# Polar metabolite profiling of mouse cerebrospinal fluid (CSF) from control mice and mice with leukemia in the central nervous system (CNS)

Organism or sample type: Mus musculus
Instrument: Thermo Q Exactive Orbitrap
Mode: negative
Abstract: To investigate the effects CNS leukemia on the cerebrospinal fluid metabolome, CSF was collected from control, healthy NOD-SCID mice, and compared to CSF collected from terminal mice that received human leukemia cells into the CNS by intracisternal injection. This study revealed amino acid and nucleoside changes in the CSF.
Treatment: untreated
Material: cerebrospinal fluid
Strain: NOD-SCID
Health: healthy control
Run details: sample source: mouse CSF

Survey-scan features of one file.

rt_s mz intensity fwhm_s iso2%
220 169.008 8.1e5 14 -
220 395.178 7.5e5 7 -
220 523.963 5.1e5 6 -
220 161.036 4.6e5 11 -
222 294.961 3.6e6 29 -
222 291.957 3.1e6 40 -
222 522.959 2.1e6 13 -
222 170.958 2.1e6 33 -
222 384.944 1.6e6 22 -
222 82.996 1.6e6 17 -
222 394.757 1.5e6 7 -
222 106.736 8.4e5 22 -
222 167.989 8.1e5 14 -
222 323.981 7.0e5 4 -
222 293.953 5.9e5 9 -
222 395.046 5.5e5 3 -
222 308.960 5.1e5 14 -
222 169.062 4.6e5 13 -
223 366.969 4.8e5 10 -
223 73.029 4.7e6 6 -
223 145.014 2.4e6 33 -
223 153.007 1.6e6 29 -
223 430.940 1.3e6 12 -
223 426.899 1.2e6 23 -
223 844.897 1.0e6 11 -
223 124.040 9.8e5 110 -
223 183.078 9.5e5 35 -
223 187.960 6.8e5 11 -
223 302.967 6.2e5 15 -
223 395.183 5.4e5 6 -
225 153.067 5.5e6 43 -
225 430.928 2.7e6 25 -
225 156.966 1.2e6 27 -
225 114.968 1.1e6 14 -
225 290.957 9.0e5 5 -
225 85.029 6.2e5 8 -
225 155.963 6.2e5 14 -
225 266.036 5.7e5 5 -
226 261.959 1.5e6 15 -
227 212.965 3.2e6 25 -
